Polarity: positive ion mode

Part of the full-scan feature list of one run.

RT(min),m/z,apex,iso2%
16.58,689.611,3.2e1,-
16.58,549.464,3.1e1,-
16.58,523.456,2.0e1,-
16.59,662.596,6.4e1,-
16.59,621.564,5.4e1,-
16.59,731.659,2.5e1,-
16.59,497.462,2.2e1,-
16.60,593.524,5.5e1,-
16.60,615.494,3.9e1,-
16.60,575.490,3.7e1,-
16.60,642.528,3.6e1,-
16.60,572.480,3.0e1,-
16.60,103.962,2.5e1,-
16.60,545.426,2.1e1,-
16.60,471.287,2.0e1,-
16.60,567.318,1.9e1,-
16.60,521.448,1.9e1,-
16.60,697.593,1.9e1,-
16.60,397.271,1.8e1,-
16.61,616.528,5.5e1,-
16.61,607.551,4.6e1,-
16.61,577.490,3.9e1,-
16.61,702.622,3.4e1,-
16.61,718.646,3.2e1,-
16.61,529.388,3.0e1,-
16.61,539.500,2.8e1,-
16.61,694.668,2.3e1,-
16.61,186.139,2.1e1,-
16.62,647.569,4.9e1,-
16.62,609.576,4.5e1,-
16.62,692.630,4.1e1,-
16.62,549.475,3.5e1,-
16.62,659.562,3.5e1,-
16.62,605.521,5.2e1,-
16.62,524.483,4.2e1,-
16.62,710.604,3.1e1,-
16.62,712.603,2.7e1,-
16.62,470.438,1.8e1,-
16.62,611.134,1.8e1,-
16.63,633.563,4.5e1,-
16.63,658.560,4.5e1,-
16.63,631.536,4.3e1,-
16.63,626.503,2.4e1,-
16.64,638.585,6.3e1,-
16.64,678.608,5.0e1,-
16.64,672.585,4.9e1,-
16.64,548.476,4.9e1,-
16.64,677.612,3.6e1,-
16.64,589.497,3.5e1,-
16.64,487.338,1.9e1,-
16.65,588.502,5.3e1,-
16.65,660.586,5.3e1,-
16.65,602.517,5.2e1,-
16.65,167.030,4.7e1,-
16.65,688.608,3.9e1,-
16.65,508.457,3.1e1,-
16.65,744.629,2.6e1,-
16.65,740.643,1.9e1,-
16.65,699.560,1.8e1,-
16.66,279.144,6.9e1,-
16.66,634.578,6.7e1,-
16.66,581.532,4.4e1,-
16.66,560.460,3.0e1,-
16.66,496.439,2.7e1,-
16.66,546.453,2.7e1,-
16.66,528.509,2.5e1,-
16.66,626.609,2.4e1,-
16.67,648.591,7.0e1,-
16.67,229.134,3.4e1,-
16.67,484.449,1.9e1,-
16.68,644.545,5.9e1,-
16.68,273.157,4.2e1,-
16.68,614.514,4.2e1,-
16.68,600.505,3.5e1,-
16.68,582.548,7.4e1,-
16.68,576.498,6.3e1,-
16.68,554.523,5.1e1,-
16.68,371.294,5.0e1,-
16.68,589.489,3.1e1,-
16.68,533.444,2.3e1,-
16.68,730.663,1.8e1,-
16.68,737.665,1.7e1,-
16.68,197.973,1.6e1,-
16.69,634.568,8.4e1,-
16.69,648.579,7.1e1,-
16.69,591.519,4.7e1,-
16.69,567.517,4.0e1,-
16.69,534.465,3.5e1,-
16.69,182.187,3.5e1,-
16.69,229.134,3.4e1,-
16.69,494.428,2.6e1,-
16.69,338.323,2.4e1,-
16.69,679.638,2.3e1,-
16.70,658.572,6.0e1,-
16.70,657.561,3.3e1,-
16.70,696.601,3.3e1,-
16.70,714.597,3.2e1,-
16.71,581.542,4.4e1,-
16.71,720.619,3.8e1,-
16.72,596.560,6.7e1,-
16.72,610.576,5.9e1,-
16.72,674.598,5.3e1,-
16.72,609.567,4.5e1,-
16.72,565.503,4.2e1,-
16.72,510.458,3.9e1,-
16.72,103.958,1.9e1,-
16.72,518.422,1.8e1,-
16.72,529.399,1.8e1,-
16.73,664.599,6.6e1,-
16.73,538.490,5.8e1,-
16.73,226.944,5.0e1,-
16.73,672.570,4.9e1,-
16.73,640.536,4.0e1,-
16.73,683.564,2.2e1,-
16.73,541.502,1.9e1,-
16.73,688.597,4.7e1,-
16.73,601.494,3.8e1,-
16.73,697.575,2.6e1,-
16.74,660.581,5.8e1,-
16.74,577.497,5.0e1,-
16.74,659.550,3.9e1,-
16.74,520.441,3.0e1,-
16.74,671.555,2.7e1,-
16.74,362.905,2.3e1,-
16.75,568.533,6.4e1,-
16.75,563.492,3.5e1,-
16.75,430.882,2.2e1,-
16.75,570.554,2.2e1,-
16.75,752.672,1.6e1,-
16.76,622.568,8.2e1,-
16.76,637.586,4.0e1,-
16.76,643.537,3.3e1,-
16.76,639.520,2.0e1,-
16.77,550.487,6.3e1,-
16.77,579.514,5.3e1,-
16.77,574.480,4.5e1,-
16.77,215.122,2.7e1,-
16.77,734.684,2.5e1,-
16.77,498.467,2.4e1,-
16.77,471.300,2.2e1,-
16.78,566.519,7.7e1,-
16.78,642.529,4.4e1,-
16.78,561.470,3.9e1,-
16.78,718.651,2.9e1,-
16.78,513.486,2.3e1,-
16.79,650.589,6.5e1,-
16.79,526.489,5.0e1,-
16.79,686.579,4.2e1,-
16.79,717.617,2.7e1,-
16.79,744.648,2.6e1,-
16.79,556.543,2.4e1,-
16.79,610.577,7.1e1,-
16.79,581.528,5.5e1,-
16.79,482.430,2.0e1,-
16.79,497.442,1.9e1,-
16.79,480.412,1.8e1,-
16.80,624.585,5.5e1,-
16.80,537.123,5.5e1,-
16.80,593.529,5.1e1,-
16.80,647.565,4.5e1,-
16.80,603.515,4.2e1,-
16.80,538.114,3.7e1,-
16.80,542.083,3.3e1,-
16.80,599.485,2.4e1,-
16.80,102.094,2.2e1,-
16.80,480.421,1.8e1,-
16.81,656.549,3.5e1,-
16.81,684.580,3.5e1,-
16.81,556.532,2.5e1,-
16.81,555.516,2.4e1,-
16.81,709.563,2.4e1,-
16.81,825.623,1.7e1,-
16.81,754.620,1.6e1,-
16.82,635.564,6.1e1,-
16.82,553.511,3.3e1,-
16.82,778.686,1.9e1,-
16.83,636.582,8.2e1,-
16.83,638.604,5.7e1,-
16.83,565.501,3.9e1,-
16.83,673.569,3.5e1,-
16.83,496.448,2.4e1,-
16.83,468.407,1.6e1,-
16.84,633.549,5.3e1,-
16.84,534.455,3.8e1,-
16.84,627.498,3.1e1,-
16.84,632.549,7.4e1,-
16.84,650.601,6.8e1,-
16.84,676.612,6.0e1,-
16.84,647.554,5.2e1,-
16.84,102.132,2.8e1,-
16.84,544.438,2.5e1,-
16.84,759.609,1.7e1,-
16.85,550.481,6.3e1,-
16.85,638.593,5.6e1,-
16.85,589.502,4.7e1,-
16.85,600.494,4.6e1,-
16.85,689.612,2.9e1,-
16.85,527.366,1.6e1,-
16.85,259.140,1.6e1,-
16.86,660.578,7.3e1,-
16.86,674.594,5.8e1,-
16.86,647.567,5.1e1,-
16.86,265.956,5.1e1,-
16.86,663.607,4.4e1,-
16.86,671.569,3.8e1,-
16.86,520.448,3.3e1,-
16.86,716.641,2.9e1,-
16.86,535.474,2.5e1,-
16.86,301.132,1.6e1,-
16.87,592.538,8.4e1,-
16.87,582.541,6.5e1,-
16.87,644.547,6.4e1,-
16.87,427.254,5.2e1,-
16.87,591.514,5.1e1,-
16.87,651.611,4.3e1,-
16.87,597.546,3.9e1,-
16.87,670.560,3.8e1,-
16.87,599.477,3.6e1,-
16.87,534.448,3.6e1,-
16.88,552.508,6.2e1,-
16.88,550.498,6.0e1,-
16.88,628.522,4.3e1,-
16.88,549.472,3.8e1,-
16.88,508.452,3.5e1,-
16.88,700.612,3.4e1,-
16.88,533.435,3.3e1,-
16.88,182.186,3.1e1,-
16.89,590.515,7.4e1,-
16.89,686.587,5.0e1,-
16.89,563.483,3.6e1,-
16.89,546.452,3.2e1,-
16.89,571.434,2.4e1,-
16.89,697.574,2.3e1,-
16.90,144.983,5.1e1,-
16.90,621.555,5.1e1,-
16.90,496.456,2.4e1,-
16.90,727.622,1.7e1,-
16.90,550.488,6.5e1,-
16.90,536.481,4.6e1,-
16.90,718.631,4.1e1,-
16.90,684.564,3.6e1,-
16.90,427.267,3.6e1,-
16.90,146.983,3.2e1,-
16.90,539.492,3.1e1,-
16.90,547.448,3.0e1,-
16.90,511.466,2.0e1,-
16.90,484.451,1.9e1,-
16.90,430.885,1.9e1,-
16.90,136.024,1.6e1,-
16.91,607.542,6.4e1,-
16.91,605.517,5.5e1,-
16.91,538.489,5.4e1,-
16.91,631.543,4.6e1,-
16.91,629.515,3.8e1,-
16.91,498.475,2.4e1,-
16.92,566.510,7.3e1,-
16.92,648.581,7.3e1,-
16.92,662.592,7.1e1,-
16.92,265.952,6.5e1,-
16.92,619.533,5.7e1,-
16.92,688.597,5.4e1,-
16.92,617.529,5.0e1,-
16.92,672.591,4.8e1,-
16.92,158.964,4.5e1,-
16.92,524.479,4.5e1,-
16.92,657.550,4.4e1,-
16.92,661.571,4.4e1,-
16.92,712.612,2.2e1,-
16.92,304.960,2.2e1,-
16.92,495.439,1.6e1,-
16.93,622.576,8.3e1,-
16.93,648.589,7.1e1,-
16.93,590.508,6.6e1,-
16.93,526.496,4.6e1,-
16.93,656.541,4.3e1,-
16.93,692.628,4.1e1,-
16.93,671.555,4.0e1,-
16.93,708.669,3.9e1,-
16.93,508.444,3.0e1,-
16.93,713.608,2.2e1,-
16.93,494.443,1.8e1,-
16.94,226.945,6.5e1,-
16.94,273.158,5.7e1,-
16.94,149.025,1.7e1,-
16.94,541.516,1.6e1,-
16.95,637.593,3.4e1,-
16.96,612.487,3.0e1,-
16.97,525.477,2.3e1,-
16.97,597.443,2.3e1,-
16.98,249.160,4.3e1,-
16.99,193.152,6.9e1,-
16.99,211.163,3.9e1,-
16.99,683.565,2.8e1,-
17.00,392.288,7.3e1,-
17.00,268.249,7.0e1,-
17.00,254.238,6.0e1,-
17.00,699.597,4.9e1,-
17.00,175.143,3.9e1,-
17.00,198.183,3.9e1,-
17.00,242.203,3.0e1,-
17.00,173.130,2.9e1,-
17.00,619.392,1.8e1,-
17.01,376.303,6.7e1,-
17.01,342.148,4.7e1,-
17.01,585.454,3.3e1,-
17.01,546.470,1.9e1,-
17.02,626.593,3.2e1,-
17.02,557.432,2.1e1,-
17.03,593.361,4.3e1,-
17.03,686.583,4.2e1,-
17.03,521.442,2.1e1,-
17.03,511.469,1.6e1,-
17.04,494.431,2.9e1,-
17.04,391.264,2.8e1,-
17.04,443.305,2.8e1,-
17.04,584.465,2.7e1,-
17.04,821.469,2.1e1,-
17.05,582.548,7.8e1,-
17.05,605.536,7.0e1,-
17.05,579.525,5.5e1,-
17.05,548.480,5.2e1,-
17.05,700.613,4.8e1,-
17.05,680.637,4.2e1,-
17.05,573.461,3.5e1,-
17.05,685.583,2.7e1,-
17.05,471.306,2.1e1,-
17.05,497.453,1.7e1,-
17.06,265.954,6.6e1,-
17.06,635.572,5.9e1,-
17.06,643.531,4.9e1,-
17.06,671.569,4.0e1,-
17.06,626.510,3.9e1,-
17.06,583.561,3.4e1,-
17.06,528.510,3.2e1,-
17.06,590.514,7.9e1,-
17.06,568.536,7.7e1,-
17.06,538.492,7.6e1,-
17.06,630.545,7.0e1,-
17.06,588.494,6.7e1,-
17.06,144.982,6.0e1,-
17.06,637.579,5.9e1,-
17.06,575.482,5.4e1,-
17.06,526.487,5.3e1,-
17.06,595.555,5.0e1,-
17.06,667.627,3.9e1,-
17.06,714.621,3.9e1,-
17.06,587.474,3.5e1,-
17.06,146.979,3.0e1,-
17.06,533.439,2.6e1,-
17.06,509.452,2.5e1,-
17.07,226.943,8.6e1,-
17.07,690.626,7.2e1,-
17.07,692.640,7.1e1,-
17.07,619.534,6.5e1,-
17.07,602.518,6.2e1,-
17.07,661.581,5.1e1,-
17.07,537.476,4.4e1,-
17.07,539.489,4.2e1,-
17.07,519.427,2.5e1,-
17.07,639.621,2.4e1,-
17.07,505.406,1.6e1,-
17.08,607.542,7.7e1,-
17.08,609.566,7.1e1,-
17.08,576.500,6.9e1,-
17.08,629.514,4.4e1,-
17.08,182.189,3.3e1,-
17.08,547.460,3.2e1,-
17.08,738.628,2.8e1,-
17.08,703.646,2.6e1,-
17.08,544.440,2.5e1,-
17.08,708.681,2.4e1,-
17.09,672.564,6.0e1,-
17.09,548.473,5.6e1,-
17.09,668.578,4.2e1,-
17.09,756.661,3.4e1,-
17.10,660.587,7.3e1,-
17.10,420.298,7.2e1,-
17.10,628.518,5.7e1,-
17.10,368.369,4.9e1,-
17.10,551.493,4.8e1,-
17.10,510.466,4.6e1,-
17.10,706.651,4.6e1,-
17.10,561.473,4.0e1,-
17.10,745.634,3.0e1,-
17.10,737.483,2.5e1,-
17.10,727.635,2.0e1,-
17.10,492.420,1.6e1,-
17.10,688.379,1.5e1,-
17.11,574.482,6.0e1,-
17.11,654.562,4.9e1,-
17.11,680.431,3.8e1,-
17.11,665.419,3.6e1,-
17.11,585.470,2.7e1,-
17.12,633.554,7.2e1,-
17.12,593.524,6.4e1,-
17.12,659.565,5.7e1,-
17.12,631.541,5.4e1,-
17.12,534.466,5.0e1,-
17.12,698.584,4.0e1,-
17.12,740.632,3.0e1,-
